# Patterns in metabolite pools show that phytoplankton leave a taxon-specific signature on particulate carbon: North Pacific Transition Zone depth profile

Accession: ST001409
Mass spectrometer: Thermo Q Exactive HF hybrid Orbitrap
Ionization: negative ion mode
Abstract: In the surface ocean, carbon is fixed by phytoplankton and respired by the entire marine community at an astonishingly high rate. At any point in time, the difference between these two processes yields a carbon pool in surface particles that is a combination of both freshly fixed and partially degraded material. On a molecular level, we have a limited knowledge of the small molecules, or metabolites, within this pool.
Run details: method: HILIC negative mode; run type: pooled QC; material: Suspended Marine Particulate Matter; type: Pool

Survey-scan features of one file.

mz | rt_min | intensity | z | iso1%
213.073 | 0.48 | 1.6e5 | - | -
80.916 | 0.50 | 1.8e5 | - | -
130.930 | 0.52 | 1.5e5 | - | -
171.066 | 0.55 | 1.0e5 | - | -
81.045 | 0.56 | 1.2e5 | - | -
214.081 | 0.58 | 9.2e4 | - | -
117.091 | 0.59 | 2.1e5 | - | -
256.086 | 0.59 | 1.5e5 | - | -
157.050 | 0.64 | 1.2e5 | - | -
151.039 | 0.64 | 1.2e5 | - | -
98.024 | 0.65 | 1.1e5 | - | -
227.615 | 0.68 | 2.1e5 | - | -
61.027 | 0.73 | 3.9e5 | - | -
61.037 | 0.73 | 1.6e5 | - | -
328.017 | 0.73 | 9.7e4 | - | -
214.080 | 0.74 | 1.0e5 | - | -
143.034 | 0.76 | 1.7e5 | - | -
104.042 | 0.76 | 1.4e5 | - | -
421.170 | 0.76 | 1.1e5 | - | -
102.055 | 0.78 | 9.0e4 | - | -
61.017 | 0.79 | 3.5e5 | - | -
227.612 | 0.79 | 2.3e5 | - | -
72.992 | 0.82 | 1.4e5 | - | -
158.911 | 0.84 | 2.5e5 | - | -
60.980 | 0.84 | 1.8e5 | - | -
60.979 | 0.85 | 2.5e5 | - | -
212.835 | 0.85 | 1.5e5 | - | -
171.066 | 0.85 | 1.2e5 | - | -
61.027 | 0.87 | 2.7e5 | - | -
112.998 | 0.88 | 1.5e5 | - | -
249.971 | 0.88 | 1.0e5 | - | -
82.040 | 0.90 | 4.0e5 | - | -
86.024 | 0.90 | 3.1e5 | - | -
61.009 | 0.90 | 2.2e5 | - | -
157.015 | 0.91 | 1.5e5 | - | -
215.074 | 0.93 | 1.4e5 | - | -
76.969 | 0.94 | 1.1e5 | - | -
227.607 | 0.96 | 2.4e5 | - | -
98.024 | 0.96 | 1.3e5 | - | -
91.029 | 0.99 | 3.9e5 | - | -
120.056 | 0.99 | 2.8e5 | - | -
134.035 | 0.99 | 2.7e5 | - | -
123.055 | 0.99 | 2.5e5 | - | -
105.045 | 0.99 | 2.4e5 | - | -
107.024 | 0.99 | 2.1e5 | - | -
157.050 | 0.99 | 1.8e5 | - | -
82.029 | 1.00 | 3.0e5 | - | -
61.017 | 1.00 | 3.0e5 | - | -
60.974 | 1.00 | 1.8e5 | - | -
250.037 | 1.00 | 1.2e5 | - | -
213.073 | 1.03 | 1.5e5 | - | -
377.143 | 1.05 | 3.7e5 | - | -
171.066 | 1.06 | 2.1e5 | - | -
81.045 | 1.06 | 1.5e5 | - | -
130.930 | 1.06 | 1.5e5 | - | -
61.037 | 1.06 | 1.5e5 | - | -
61.998 | 1.08 | 2.6e5 | - | -
227.604 | 1.08 | 2.1e5 | - | -
107.933 | 1.08 | 1.3e5 | - | -
167.054 | 1.08 | 1.3e5 | - | -
61.010 | 1.11 | 2.1e5 | - | -
100.039 | 1.12 | 1.8e5 | - | -
281.249 | 1.12 | 1.2e5 | - | -
143.915 | 1.14 | 1.6e5 | - | -
143.034 | 1.17 | 1.6e5 | - | -
60.974 | 1.19 | 2.3e5 | - | -
355.099 | 1.19 | 1.5e5 | - | -
249.971 | 1.20 | 1.4e5 | - | -
103.998 | 1.20 | 1.4e5 | - | -
338.911 | 1.22 | 1.1e5 | - | -
81.045 | 1.23 | 1.6e5 | - | -
89.023 | 1.26 | 1.4e5 | - | -
104.042 | 1.26 | 1.3e5 | - | -
61.003 | 1.28 | 4.1e5 | - | -
61.018 | 1.28 | 4.0e5 | - | -
227.202 | 1.28 | 1.9e5 | - | -
151.039 | 1.29 | 1.4e5 | - | -
250.037 | 1.32 | 1.5e5 | - | -
107.933 | 1.32 | 1.2e5 | - | -
157.015 | 1.32 | 1.2e5 | - | -
132.056 | 1.32 | 1.1e5 | - | -
428.837 | 1.34 | 2.8e5 | - | -
61.037 | 1.34 | 1.6e5 | - | -
99.925 | 1.34 | 1.0e5 | - | -
61.004 | 1.35 | 2.5e5 | - | -
196.867 | 1.38 | 1.7e5 | - | -
100.039 | 1.41 | 1.3e5 | - | -
124.051 | 1.44 | 1.5e5 | - | -
61.998 | 1.46 | 2.3e5 | - | -
61.005 | 1.47 | 2.0e5 | - | -
227.598 | 1.49 | 2.2e5 | - | -
76.969 | 1.49 | 1.6e5 | - | -
61.027 | 1.50 | 4.2e5 | - | -
60.974 | 1.50 | 2.0e5 | - | -
196.866 | 1.54 | 1.6e5 | - | -
88.003 | 1.54 | 1.3e5 | - | -
144.964 | 1.55 | 2.2e5 | - | -
132.056 | 1.55 | 1.8e5 | - | -
107.933 | 1.55 | 1.1e5 | - | -
210.059 | 1.57 | 1.6e5 | - | -
300.128 | 1.57 | 1.6e5 | - | -
171.066 | 1.57 | 9.2e4 | - | -
247.171 | 1.58 | 2.5e5 | - | -
322.244 | 1.58 | 1.3e5 | - | -
278.144 | 1.60 | 2.7e5 | - | -
336.224 | 1.60 | 1.4e5 | - | -
61.009 | 1.61 | 1.7e5 | - | -
250.037 | 1.61 | 1.3e5 | - | -
227.596 | 1.63 | 2.3e5 | - | -
289.182 | 1.63 | 2.2e5 | - | -
82.960 | 1.63 | 1.2e5 | - | -
95.979 | 1.63 | 9.2e4 | - | -
199.170 | 1.64 | 4.1e5 | - | -
331.192 | 1.64 | 3.9e5 | - | -
338.240 | 1.64 | 3.0e5 | - | -
289.145 | 1.64 | 2.1e5 | - | -
239.060 | 1.64 | 1.4e5 | - | -
347.187 | 1.66 | 1.8e5 | - | -
337.239 | 1.66 | 1.7e5 | - | -
363.182 | 1.66 | 1.5e5 | - | -
247.134 | 1.67 | 4.1e5 | - | -
187.054 | 1.67 | 2.7e5 | - | -
185.154 | 1.67 | 2.2e5 | - | -
365.198 | 1.67 | 1.7e5 | - | -
256.086 | 1.67 | 1.4e5 | - | -
305.177 | 1.67 | 1.2e5 | - | -
370.229 | 1.69 | 1.6e5 | - | -
249.971 | 1.69 | 1.4e5 | - | -
354.234 | 1.70 | 2.8e5 | - | -
263.129 | 1.70 | 2.6e5 | - | -
157.015 | 1.70 | 1.5e5 | - | -
215.074 | 1.70 | 1.2e5 | - | -
338.910 | 1.70 | 1.1e5 | - | -
349.203 | 1.72 | 4.5e5 | - | -
382.266 | 1.72 | 3.8e5 | - | -
104.042 | 1.72 | 1.5e5 | - | -
165.040 | 1.75 | 2.5e5 | - | -
98.024 | 1.75 | 1.2e5 | - | -
60.957 | 1.77 | 3.6e5 | - | -
173.118 | 1.77 | 2.4e5 | - | -
110.035 | 1.77 | 1.5e5 | - | -
194.043 | 1.78 | 4.3e5 | - | -
221.118 | 1.78 | 2.6e5 | - | -
199.134 | 1.78 | 1.2e5 | - | -
101.023 | 1.80 | 1.4e5 | - | -
127.897 | 1.80 | 1.1e5 | - | -
60.957 | 1.81 | 3.8e5 | - | -
214.833 | 1.81 | 2.4e5 | - | -
112.998 | 1.81 | 1.5e5 | - | -
357.253 | 1.81 | 1.5e5 | - | -
60.974 | 1.83 | 1.8e5 | - | -
167.054 | 1.84 | 1.3e5 | - | -
207.103 | 1.86 | 4.6e5 | - | -
194.868 | 1.87 | 1.6e5 | - | -
249.971 | 1.87 | 1.4e5 | - | -
421.170 | 1.87 | 1.1e5 | - | -
336.328 | 1.89 | 1.6e5 | - | -
95.979 | 1.89 | 1.1e5 | - | -
205.867 | 1.90 | 3.7e5 | - | -
60.974 | 1.90 | 2.0e5 | - | -
256.087 | 1.90 | 1.5e5 | - | -
213.073 | 1.90 | 1.4e5 | - | -
159.102 | 1.90 | 1.4e5 | - | -
216.831 | 1.90 | 1.1e5 | - | -
346.873 | 1.92 | 1.1e5 | - | -
277.156 | 1.93 | 1.4e5 | - | -
61.017 | 1.95 | 4.8e5 | - | -
348.871 | 1.97 | 9.1e4 | - | -
61.009 | 1.98 | 2.0e5 | - | -
355.099 | 2.00 | 1.3e5 | - | -
243.172 | 2.01 | 2.2e5 | - | -
103.998 | 2.01 | 1.9e5 | - | -
242.177 | 2.03 | 3.9e5 | - | -
132.056 | 2.03 | 2.5e5 | - | -
61.116 | 2.03 | 1.7e5 | - | -
95.979 | 2.03 | 1.5e5 | - | -
61.005 | 2.04 | 1.8e5 | - | -
61.027 | 2.06 | 2.5e5 | - | -
227.593 | 2.06 | 2.4e5 | - | -
60.979 | 2.06 | 2.1e5 | - | -
76.969 | 2.06 | 1.5e5 | - | -
207.012 | 2.07 | 2.7e5 | - | -
112.985 | 2.09 | 3.0e5 | - | -
171.102 | 2.10 | 3.5e5 | - | -
428.838 | 2.10 | 2.2e5 | - | -
249.971 | 2.10 | 1.3e5 | - | -
88.003 | 2.12 | 1.5e5 | - | -
100.039 | 2.12 | 1.2e5 | - | -
107.035 | 2.13 | 4.4e5 | - | -
81.045 | 2.13 | 2.3e5 | - | -
145.051 | 2.13 | 1.8e5 | - | -
86.024 | 2.13 | 1.7e5 | - | -
98.024 | 2.13 | 1.5e5 | - | -
117.091 | 2.13 | 9.6e4 | - | -
61.027 | 2.15 | 4.2e5 | - | -
383.097 | 2.15 | 3.9e5 | - | -
116.906 | 2.15 | 1.6e5 | - | -
118.903 | 2.15 | 1.2e5 | - | -
61.018 | 2.16 | 4.2e5 | - | -
181.087 | 2.18 | 2.4e5 | - | -
